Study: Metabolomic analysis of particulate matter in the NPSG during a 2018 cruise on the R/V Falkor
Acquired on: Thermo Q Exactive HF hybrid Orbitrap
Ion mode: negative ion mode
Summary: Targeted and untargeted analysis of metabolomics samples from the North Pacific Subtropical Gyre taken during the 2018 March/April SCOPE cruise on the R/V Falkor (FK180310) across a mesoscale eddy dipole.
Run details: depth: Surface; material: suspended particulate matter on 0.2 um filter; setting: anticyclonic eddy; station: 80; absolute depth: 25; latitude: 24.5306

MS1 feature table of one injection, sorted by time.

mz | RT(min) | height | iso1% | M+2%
210.841 | 8.99 | 4.1e5 | - | -
74.961 | 8.99 | 3.4e5 | - | -
208.844 | 8.99 | 3.0e5 | - | -
123.901 | 8.99 | 2.9e5 | - | -
200.931 | 8.99 | 2.1e5 | - | -
125.899 | 8.99 | 1.2e5 | - | -
198.934 | 8.99 | 1.2e5 | - | -
263.114 | 8.99 | 8.7e4 | - | -
114.935 | 9.08 | 1.5e5 | - | -
60.983 | 9.13 | 8.5e4 | - | -
65.013 | 9.19 | 1.1e5 | - | -
246.982 | 9.20 | 3.8e5 | - | -
621.999 | 9.23 | 1.5e5 | - | -
499.656 | 9.23 | 1.4e5 | - | -
466.984 | 9.23 | 1.2e5 | - | -
125.945 | 9.25 | 6.6e5 | - | -
108.919 | 9.25 | 4.5e5 | - | -
106.922 | 9.25 | 4.1e5 | - | -
354.986 | 9.25 | 4.0e5 | - | -
623.996 | 9.25 | 2.4e5 | - | -
490.490 | 9.25 | 2.3e5 | - | -
622.998 | 9.25 | 2.2e5 | - | -
305.977 | 9.25 | 2.2e5 | - | -
411.983 | 9.25 | 1.8e5 | - | -
517.990 | 9.25 | 1.7e5 | - | -
491.488 | 9.25 | 1.6e5 | - | -
437.486 | 9.25 | 1.4e5 | - | -
146.966 | 9.25 | 1.1e5 | - | -
569.995 | 9.25 | 1.0e5 | - | -
784.005 | 9.25 | 9.5e4 | - | -
675.001 | 9.25 | 7.8e4 | - | -
301.983 | 9.27 | 6.2e5 | - | -
328.484 | 9.27 | 4.8e5 | - | -
356.983 | 9.27 | 4.7e5 | - | -
250.976 | 9.27 | 4.2e5 | - | -
199.970 | 9.27 | 3.2e5 | - | -
409.986 | 9.27 | 3.1e5 | - | -
91.966 | 9.27 | 2.9e5 | - | -
127.942 | 9.27 | 2.4e5 | - | -
596.496 | 9.27 | 2.3e5 | - | -
407.989 | 9.27 | 2.3e5 | - | -
515.993 | 9.27 | 2.3e5 | - | -
461.991 | 9.27 | 2.2e5 | - | -
436.488 | 9.27 | 1.7e5 | - | -
598.493 | 9.27 | 1.7e5 | - | -
435.489 | 9.27 | 1.5e5 | - | -
178.949 | 9.27 | 1.5e5 | - | -
136.880 | 9.27 | 1.3e5 | - | -
599.492 | 9.27 | 1.1e5 | - | -
176.952 | 9.27 | 1.0e5 | - | -
786.001 | 9.27 | 1.0e5 | - | -
352.989 | 9.27 | 9.3e4 | - | -
500.988 | 9.27 | 9.1e4 | - | -
697.995 | 9.27 | 8.2e4 | - | -
626.992 | 9.27 | 7.9e4 | - | -
123.948 | 9.28 | 6.4e5 | - | -
303.980 | 9.28 | 4.8e5 | - | -
355.985 | 9.28 | 4.3e5 | - | -
299.986 | 9.28 | 2.6e5 | - | -
838.672 | 9.28 | 2.1e5 | - | -
353.987 | 9.28 | 2.0e5 | - | -
252.973 | 9.28 | 1.5e5 | - | -
332.478 | 9.28 | 1.4e5 | - | -
730.003 | 9.28 | 1.3e5 | 51 | 75
519.987 | 9.28 | 8.9e4 | 29 | -
462.990 | 9.30 | 5.6e5 | 41 | 65
330.481 | 9.30 | 5.2e5 | - | -
838.007 | 9.30 | 4.1e5 | - | -
695.333 | 9.30 | 3.2e5 | 18 | 42
460.993 | 9.30 | 3.0e5 | - | -
331.480 | 9.30 | 2.9e5 | - | -
327.486 | 9.30 | 2.8e5 | - | -
357.982 | 9.30 | 2.7e5 | - | -
836.675 | 9.30 | 2.5e5 | 79 | -
840.004 | 9.30 | 2.5e5 | - | -
597.495 | 9.30 | 2.3e5 | - | -
693.336 | 9.30 | 1.9e5 | - | -
358.980 | 9.30 | 1.8e5 | - | -
410.985 | 9.30 | 1.7e5 | - | -
408.988 | 9.30 | 1.7e5 | - | -
488.493 | 9.30 | 1.7e5 | - | -
544.491 | 9.30 | 1.4e5 | - | -
659.332 | 9.30 | 9.9e4 | - | -
567.998 | 9.30 | 9.7e4 | - | -
640.999 | 9.30 | 8.9e4 | - | -
658.666 | 9.30 | 8.4e4 | - | -
834.679 | 9.30 | 7.9e4 | - | -
94.994 | 9.30 | 7.8e4 | - | -
803.335 | 9.30 | 7.8e4 | - | -
208.934 | 9.31 | 2.0e5 | - | -
489.491 | 9.31 | 2.0e5 | - | -
382.486 | 9.31 | 1.9e5 | - | -
498.325 | 9.31 | 1.9e5 | - | -
692.671 | 9.31 | 1.2e5 | 35 | -
487.494 | 9.31 | 1.1e5 | - | -
385.482 | 9.31 | 9.3e4 | - | -
286.912 | 9.31 | 8.2e4 | - | -
694.667 | 9.33 | 2.8e5 | 16 | 58
383.485 | 9.33 | 2.2e5 | - | -
384.483 | 9.33 | 1.6e5 | - | -
498.991 | 9.33 | 1.6e5 | - | -
381.488 | 9.33 | 1.4e5 | - | -
676.999 | 9.33 | 1.2e5 | 42 | 83
542.494 | 9.33 | 1.0e5 | - | -
302.981 | 9.33 | 1.0e5 | - | -
496.994 | 9.33 | 9.2e4 | - | -
329.483 | 9.34 | 5.9e5 | - | -
248.979 | 9.34 | 4.1e5 | - | -
128.998 | 9.34 | 2.6e5 | - | -
837.341 | 9.34 | 2.4e5 | - | -
694.002 | 9.34 | 2.2e5 | 24 | 106
130.995 | 9.34 | 1.8e5 | - | -
595.498 | 9.34 | 1.7e5 | - | -
516.991 | 9.34 | 1.5e5 | - | -
783.007 | 9.34 | 1.5e5 | - | -
110.916 | 9.34 | 1.3e5 | - | -
625.993 | 9.34 | 1.3e5 | - | -
497.659 | 9.34 | 1.2e5 | - | -
513.996 | 9.34 | 1.2e5 | - | -
465.985 | 9.34 | 1.1e5 | - | -
594.499 | 9.34 | 1.1e5 | - | -
834.013 | 9.34 | 1.0e5 | - | -
434.490 | 9.34 | 1.0e5 | - | -
568.996 | 9.34 | 1.0e5 | - | -
692.004 | 9.34 | 8.9e4 | - | -
326.487 | 9.34 | 8.7e4 | - | -
784.338 | 9.34 | 8.7e4 | - | -
781.009 | 9.34 | 8.5e4 | - | -
438.485 | 9.34 | 8.4e4 | - | -
801.341 | 9.34 | 8.2e4 | - | -
458.996 | 9.34 | 7.9e4 | - | -
621.001 | 9.36 | 1.4e5 | - | -
112.998 | 9.36 | 1.3e5 | - | -
500.322 | 9.36 | 1.2e5 | - | -
571.992 | 9.36 | 1.2e5 | - | -
183.999 | 9.36 | 1.0e5 | - | -
640.332 | 9.36 | 9.0e4 | - | -
182.002 | 9.36 | 8.3e4 | - | -
200.931 | 9.37 | 4.2e5 | - | -
208.844 | 9.37 | 4.1e5 | - | -
198.934 | 9.37 | 3.3e5 | - | -
188.847 | 9.37 | 1.5e5 | - | -
835.011 | 9.39 | 1.2e5 | 83 | -
514.994 | 9.39 | 8.9e4 | - | -
659.998 | 9.39 | 8.8e4 | - | -
836.010 | 9.40 | 3.0e5 | - | -
839.004 | 9.40 | 2.2e5 | 77 | -
785.003 | 9.40 | 1.6e5 | - | -
624.995 | 9.40 | 1.5e5 | - | -
570.993 | 9.40 | 1.4e5 | - | -
543.493 | 9.40 | 1.3e5 | - | -
545.490 | 9.40 | 1.0e5 | 51 | -
518.988 | 9.40 | 9.4e4 | - | -
787.000 | 9.40 | 9.2e4 | 36 | -
841.001 | 9.40 | 8.5e4 | - | -
492.487 | 9.42 | 1.1e5 | - | -
63.991 | 9.42 | 9.0e4 | - | -
112.984 | 9.44 | 6.5e5 | - | -
68.994 | 9.44 | 1.2e5 | - | -
244.985 | 9.47 | 9.8e4 | - | -
84.989 | 9.47 | 9.7e4 | - | -
150.860 | 9.51 | 9.9e4 | - | -
291.210 | 9.51 | 8.3e4 | - | -
180.989 | 9.53 | 1.0e5 | - | -
184.007 | 9.53 | 1.0e5 | - | -
62.996 | 9.56 | 6.0e5 | - | -
112.998 | 9.56 | 1.3e5 | - | -
160.841 | 9.57 | 6.5e5 | - | -
162.838 | 9.57 | 6.4e5 | - | -
197.807 | 9.57 | 4.8e5 | - | -
195.810 | 9.57 | 3.7e5 | - | -
199.804 | 9.57 | 3.2e5 | - | -
168.884 | 9.57 | 1.1e5 | - | -
170.881 | 9.57 | 1.1e5 | - | -
159.905 | 9.59 | 1.5e5 | - | -
109.039 | 9.59 | 1.5e5 | - | -
240.790 | 9.59 | 9.6e4 | - | -
242.786 | 9.59 | 8.5e4 | - | -
190.876 | 9.61 | 3.6e5 | 23 | 23
214.859 | 9.61 | 3.2e5 | - | -
216.856 | 9.61 | 1.7e5 | 19 | -
189.880 | 9.61 | 1.7e5 | - | -
202.860 | 9.61 | 1.1e5 | - | -
215.860 | 9.61 | 9.1e4 | - | -
319.241 | 9.61 | 8.6e4 | - | -
188.879 | 9.62 | 6.9e5 | - | -
186.882 | 9.62 | 6.0e5 | - | -
94.979 | 9.62 | 5.3e5 | - | -
184.893 | 9.62 | 3.1e5 | 18 | 79
320.732 | 9.62 | 2.9e5 | 33 | 71
212.862 | 9.62 | 2.8e5 | - | -
169.917 | 9.62 | 2.3e5 | - | -
318.735 | 9.62 | 2.1e5 | - | -
312.909 | 9.62 | 1.6e5 | - | -
187.883 | 9.62 | 1.6e5 | - | -
204.857 | 9.62 | 1.0e5 | - | -
213.862 | 9.62 | 8.7e4 | - | -
252.942 | 9.62 | 8.0e4 | - | -
204.848 | 9.64 | 4.7e5 | 21 | 14
228.904 | 9.64 | 1.5e5 | - | -
226.907 | 9.65 | 1.5e5 | - | -
138.920 | 9.65 | 1.3e5 | - | -
246.870 | 9.65 | 1.1e5 | - | -
84.989 | 9.65 | 1.1e5 | - | -
230.902 | 9.65 | 7.9e4 | - | -
76.990 | 9.67 | 5.0e5 | - | -
60.982 | 9.67 | 2.6e5 | - | -
110.933 | 9.68 | 3.0e5 | - | -
96.953 | 9.68 | 1.9e5 | - | -
134.864 | 9.70 | 5.4e5 | - | -
166.927 | 9.70 | 4.1e5 | 17 | 37
136.862 | 9.70 | 3.0e5 | - | -
151.950 | 9.70 | 2.9e5 | - | -
130.040 | 9.70 | 2.7e5 | - | -
169.833 | 9.70 | 2.5e5 | - | -
197.807 | 9.70 | 2.4e5 | - | -
167.836 | 9.70 | 2.3e5 | - | -
168.836 | 9.70 | 2.0e5 | - | -
172.830 | 9.70 | 1.7e5 | - | -
199.805 | 9.70 | 1.5e5 | - | -
171.831 | 9.70 | 1.5e5 | - | -
153.948 | 9.70 | 1.3e5 | - | -
198.078 | 9.70 | 1.0e5 | - | -
101.959 | 9.70 | 9.5e4 | - | -
134.894 | 9.70 | 9.1e4 | - | -
137.035 | 9.70 | 8.9e4 | - | -
60.983 | 9.71 | 5.3e5 | - | -
134.981 | 9.71 | 5.2e5 | - | -
152.947 | 9.71 | 5.1e5 | - | -
170.832 | 9.71 | 3.0e5 | - | -
224.918 | 9.71 | 9.4e4 | - | -
208.941 | 9.73 | 1.9e5 | - | -
201.077 | 9.73 | 1.6e5 | - | -
210.938 | 9.73 | 1.6e5 | - | -
120.954 | 9.73 | 1.1e5 | - | -
60.869 | 9.74 | 3.4e5 | - | -
60.974 | 9.74 | 9.0e4 | - | -
207.953 | 9.74 | 8.8e4 | - | -
155.058 | 9.76 | 1.5e5 | - | -
147.067 | 9.76 | 9.9e4 | - | -
150.066 | 9.76 | 9.8e4 | - | -
124.051 | 9.76 | 8.7e4 | - | -
209.941 | 9.76 | 8.4e4 | - | -
190.942 | 9.77 | 9.6e4 | - | -
94.963 | 9.77 | 8.5e4 | - | -
118.040 | 9.79 | 1.8e5 | - | -
133.051 | 9.79 | 1.7e5 | - | -
307.140 | 9.79 | 9.8e4 | - | -
114.018 | 9.79 | 9.0e4 | - | -
144.056 | 9.79 | 8.1e4 | - | -
124.006 | 9.80 | 7.0e5 | - | -
92.024 | 9.80 | 2.2e5 | - | -
89.023 | 9.80 | 1.8e5 | - | -
74.961 | 9.80 | 1.8e5 | - | -
217.071 | 9.80 | 1.1e5 | - | -
132.951 | 9.80 | 8.0e4 | - | -
127.075 | 9.80 | 8.0e4 | - | -
275.114 | 9.80 | 7.9e4 | - | -
128.031 | 9.82 | 3.7e5 | - | -
227.324 | 9.82 | 1.2e5 | - | -
61.010 | 9.82 | 1.1e5 | - | -
231.087 | 9.83 | 1.7e5 | - | -
83.049 | 9.83 | 1.5e5 | - | -
140.918 | 9.83 | 1.1e5 | - | -
74.024 | 9.83 | 9.1e4 | - | -
155.999 | 9.85 | 2.8e5 | - | -
257.103 | 9.85 | 8.1e4 | - | -
87.008 | 9.86 | 4.5e5 | - | -
119.034 | 9.86 | 8.6e4 | - | -
227.201 | 9.86 | 8.0e4 | - | -
219.087 | 9.88 | 2.3e5 | - | -
263.114 | 9.88 | 1.1e5 | - | -
99.969 | 9.88 | 8.8e4 | - | -
157.997 | 9.88 | 8.1e4 | - | -
60.869 | 9.89 | 4.0e5 | - | -
80.964 | 9.89 | 3.8e5 | - | -
233.103 | 9.89 | 1.7e5 | - | -
142.916 | 9.89 | 1.1e5 | - | -
333.156 | 9.89 | 9.8e4 | - | -
175.061 | 9.91 | 3.1e5 | - | -
61.027 | 9.91 | 1.6e5 | - | -
113.023 | 9.91 | 8.5e4 | - | -
60.967 | 9.93 | 5.5e5 | - | -
61.017 | 9.93 | 3.6e5 | - | -
273.134 | 9.93 | 1.3e5 | - | -
127.050 | 9.93 | 1.1e5 | - | -
95.024 | 9.93 | 1.0e5 | - | -
76.958 | 9.93 | 8.5e4 | - | -
189.077 | 9.94 | 2.0e5 | - | -
289.042 | 9.94 | 1.3e5 | - | -
60.016 | 9.94 | 1.0e5 | - | -
273.098 | 9.94 | 1.0e5 | - | -
168.015 | 9.94 | 1.0e5 | - | -
145.061 | 9.96 | 5.6e5 | - | -
61.001 | 9.96 | 4.9e5 | - | -
61.017 | 9.96 | 3.1e5 | - | -
101.023 | 9.96 | 2.4e5 | - | -
98.973 | 9.96 | 1.4e5 | - | -
117.003 | 9.96 | 1.1e5 | - | -
72.992 | 9.96 | 9.5e4 | - | -
173.045 | 9.97 | 6.5e5 | - | -
87.044 | 9.97 | 2.8e5 | - | -
277.129 | 9.97 | 2.3e5 | - | -
60.974 | 9.97 | 1.5e5 | - | -
128.034 | 9.97 | 1.4e5 | - | -
157.000 | 9.97 | 1.3e5 | - | -
123.901 | 9.99 | 5.7e5 | - | -
245.103 | 9.99 | 1.2e5 | - | -
155.070 | 9.99 | 1.2e5 | - | -
93.008 | 9.99 | 9.6e4 | - | -
162.066 | 9.99 | 8.7e4 | - | -
291.145 | 9.99 | 7.7e4 | - | -
227.320 | 10.00 | 1.5e5 | - | -
217.108 | 10.02 | 1.1e5 | - | -
235.119 | 10.02 | 7.9e4 | - | -
208.949 | 10.03 | 8.8e4 | - | -
125.034 | 10.03 | 8.2e4 | - | -
389.126 | 10.05 | 5.9e5 | - | -
60.967 | 10.05 | 4.7e5 | - | -
377.086 | 10.05 | 3.7e5 | - | -
105.959 | 10.05 | 2.2e5 | - | -
375.119 | 10.05 | 2.0e5 | - | -
122.035 | 10.05 | 1.5e5 | - | -
379.083 | 10.05 | 1.3e5 | - | -
363.079 | 10.05 | 1.2e5 | - | -
388.123 | 10.05 | 1.0e5 | - | -
249.098 | 10.05 | 1.0e5 | - | -
96.008 | 10.05 | 1.0e5 | - | -
208.935 | 10.05 | 9.4e4 | - | -
219.051 | 10.05 | 8.9e4 | - | -
331.115 | 10.05 | 8.8e4 | - | -
138.066 | 10.05 | 8.4e4 | - | -
352.146 | 10.06 | 3.0e5 | - | -
71.013 | 10.06 | 2.5e5 | - | -
257.939 | 10.06 | 2.0e5 | - | -
124.051 | 10.06 | 1.6e5 | - | -
95.024 | 10.06 | 1.6e5 | - | -
243.124 | 10.06 | 1.5e5 | - | -
187.097 | 10.06 | 1.4e5 | - | -
61.009 | 10.06 | 1.3e5 | - | -
137.035 | 10.06 | 9.3e4 | - | -
375.131 | 10.06 | 8.6e4 | - | -
80.964 | 10.08 | 3.2e5 | - | -
391.123 | 10.08 | 2.1e5 | - | -
65.013 | 10.09 | 2.0e5 | - | -
153.018 | 10.09 | 1.1e5 | - | -
114.019 | 10.09 | 9.9e4 | - | -
168.004 | 10.09 | 7.9e4 | - | -
60.869 | 10.11 | 4.3e5 | - | -
203.092 | 10.11 | 2.0e5 | - | -
61.027 | 10.12 | 2.1e5 | - | -
259.119 | 10.12 | 2.0e5 | - | -
60.979 | 10.12 | 1.6e5 | - | -
113.060 | 10.12 | 1.2e5 | - | -
159.065 | 10.14 | 4.5e5 | - | -
135.944 | 10.14 | 1.3e5 | - | -
173.008 | 10.14 | 1.2e5 | - | -
60.974 | 10.15 | 1.7e5 | - | -
143.070 | 10.20 | 3.6e5 | - | -
157.086 | 10.20 | 1.5e5 | - | -
136.076 | 10.20 | 9.8e4 | - | -
154.946 | 10.20 | 9.2e4 | - | -
75.008 | 10.21 | 2.8e5 | - | -
198.956 | 10.23 | 1.0e5 | - | -
111.044 | 10.23 | 9.8e4 | - | -
157.997 | 10.23 | 9.2e4 | - | -
112.922 | 10.24 | 3.0e5 | - | -
289.042 | 10.24 | 7.8e4 | - | -
348.870 | 10.26 | 4.3e5 | - | -
121.028 | 10.26 | 4.2e5 | - | -
140.918 | 10.26 | 9.8e4 | - | -
227.201 | 10.26 | 9.0e4 | - | -
210.938 | 10.26 | 7.9e4 | - | -
60.967 | 10.27 | 5.2e5 | - | -
60.870 | 10.29 | 4.8e5 | - | -
85.028 | 10.29 | 3.3e5 | - | -
221.066 | 10.30 | 2.0e5 | - | -
112.998 | 10.30 | 1.1e5 | - | -
99.019 | 10.32 | 1.3e5 | - | -
317.161 | 10.32 | 1.0e5 | - | -
291.145 | 10.33 | 1.4e5 | - | -
201.113 | 10.33 | 1.1e5 | - | -
184.007 | 10.33 | 8.7e4 | - | -
91.029 | 10.35 | 5.2e5 | - | -
130.040 | 10.35 | 4.6e5 | - | -
118.040 | 10.35 | 4.6e5 | - | -
120.056 | 10.35 | 4.5e5 | - | -
121.051 | 10.35 | 4.3e5 | - | -
163.062 | 10.35 | 4.0e5 | - | -
157.051 | 10.35 | 3.6e5 | - | -
148.051 | 10.35 | 3.6e5 | - | -
171.067 | 10.35 | 3.2e5 | - | -
134.035 | 10.35 | 3.1e5 | - | -
105.045 | 10.35 | 3.0e5 | - | -
122.035 | 10.35 | 2.8e5 | - | -
133.051 | 10.35 | 2.7e5 | - | -
150.066 | 10.35 | 2.6e5 | - | -
187.061 | 10.35 | 2.2e5 | - | -
60.958 | 10.35 | 2.0e5 | - | -
146.071 | 10.35 | 1.5e5 | - | -
